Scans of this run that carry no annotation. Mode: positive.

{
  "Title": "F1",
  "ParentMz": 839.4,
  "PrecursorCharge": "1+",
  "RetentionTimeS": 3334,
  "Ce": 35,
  "MZ": [319.0,337.4,489.3,496.4,583.4,591.7,629.3,662.3,663.5,677.5,795.4,807.3,820.9],
  "RelativeIntensity": [36.6,68.3,20.0,54.1,19.9,12.8,15.6,9.8,45.0,30.6,32.0,100.0,87.7]
}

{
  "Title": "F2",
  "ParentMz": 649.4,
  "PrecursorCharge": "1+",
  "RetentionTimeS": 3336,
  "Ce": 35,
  "MZ": [434.3,439.2,457.1,460.3,478.0,492.2,502.8,549.2,557.1,567.1,585.2,588.2,589.2,599.3,603.0,613.3,617.3,631.3],
  "RelativeIntensity": [4.5,13.3,57.1,7.7,5.4,85.0,3.2,5.8,4.4,16.4,11.7,4.7,21.2,13.2,67.3,28.1,100.0,76.3]
}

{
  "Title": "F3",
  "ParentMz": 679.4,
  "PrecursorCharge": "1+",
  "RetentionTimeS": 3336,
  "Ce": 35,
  "MZ": [359.1,431.3,439.3,457.3,464.1,484.9,490.2,503.1,522.1,538.3,597.0,610.9,615.2,629.1,643.2,646.5,647.3,661.1],
  "RelativeIntensity": [14.1,25.4,15.3,7.7,11.9,8.6,12.1,8.8,65.4,7.1,7.2,9.9,14.8,29.7,30.5,7.4,100.0,59.1]
}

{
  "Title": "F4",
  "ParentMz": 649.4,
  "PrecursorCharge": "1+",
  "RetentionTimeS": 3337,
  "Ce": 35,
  "MZ": [310.3,345.1,455.4,458.1,461.3,463.2,480.0,492.4,493.2,545.8,590.5,600.0,604.0,606.3,614.1,618.3,632.1,635.0],
  "RelativeIntensity": [11.4,7.7,11.9,13.1,15.3,7.0,6.6,25.1,76.7,6.1,6.2,5.9,16.1,14.1,22.0,100.0,31.2,6.7]
}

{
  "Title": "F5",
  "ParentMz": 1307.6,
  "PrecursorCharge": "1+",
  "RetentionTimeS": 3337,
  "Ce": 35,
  "MZ": [878.3],
  "RelativeIntensity": [100.0]
}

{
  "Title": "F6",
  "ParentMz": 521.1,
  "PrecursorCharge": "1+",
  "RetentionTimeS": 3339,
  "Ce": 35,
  "MZ": [345.1,359.2],
  "RelativeIntensity": [100.0,55.9]
}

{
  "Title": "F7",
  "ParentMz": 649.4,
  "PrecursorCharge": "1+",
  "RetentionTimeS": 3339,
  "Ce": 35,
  "MZ": [434.1,438.7,439.3,457.2,460.1,478.0,492.3,503.0,557.4,567.1,585.0,589.2,599.1,602.9,613.1,617.1,631.2,632.2],
  "RelativeIntensity": [7.8,5.6,9.6,42.9,6.2,6.2,85.9,5.9,5.7,10.4,13.1,17.2,15.3,66.8,19.5,69.3,100.0,5.2]
}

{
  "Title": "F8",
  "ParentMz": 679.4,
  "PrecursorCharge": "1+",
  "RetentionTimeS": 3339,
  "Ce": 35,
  "MZ": [357.3,359.2,431.2,439.3,457.1,464.2,485.0,490.2,503.0,522.2,596.9,629.1,633.5,643.1,647.2,651.2,660.6,661.3],
  "RelativeIntensity": [12.6,15.4,16.0,5.3,15.2,5.5,5.4,3.8,16.8,50.4,3.7,47.5,4.5,18.2,100.0,6.7,14.2,54.3]
}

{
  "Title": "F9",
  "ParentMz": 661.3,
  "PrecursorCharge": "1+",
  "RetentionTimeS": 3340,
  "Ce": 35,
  "MZ": [392.9,411.3,421.2,457.1,460.3,504.2,506.2,538.1,611.2,615.0,617.1,625.2,629.2,643.1],
  "RelativeIntensity": [3.1,4.2,7.0,9.6,6.4,57.5,21.8,10.9,26.4,4.6,5.0,3.7,38.8,100.0]
}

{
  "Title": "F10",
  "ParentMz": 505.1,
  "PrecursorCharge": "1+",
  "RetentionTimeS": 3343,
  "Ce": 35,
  "MZ": [329.1],
  "RelativeIntensity": [100.0]
}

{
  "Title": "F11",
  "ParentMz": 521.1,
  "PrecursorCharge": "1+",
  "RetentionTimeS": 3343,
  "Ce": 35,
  "MZ": [345.1,359.1],
  "RelativeIntensity": [100.0,55.9]
}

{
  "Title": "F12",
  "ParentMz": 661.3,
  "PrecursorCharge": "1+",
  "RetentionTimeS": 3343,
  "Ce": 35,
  "MZ": [393.3,421.2,457.2,493.9,504.2,506.3,508.1,522.3,538.1,611.2,615.2,617.1,625.1,628.6,629.3,642.4,643.1],
  "RelativeIntensity": [3.8,3.6,7.8,3.3,60.0,29.1,6.0,8.1,18.3,18.9,4.2,5.1,4.9,4.1,44.6,4.5,100.0]
}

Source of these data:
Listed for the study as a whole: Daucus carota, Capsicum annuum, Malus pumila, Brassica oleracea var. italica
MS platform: LTQ-FT (Thermo Fisher Scientific)
This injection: organism: Spinacia oleracea; tissue: shoot; isolate: KDRI2022_SE62_KP013
Data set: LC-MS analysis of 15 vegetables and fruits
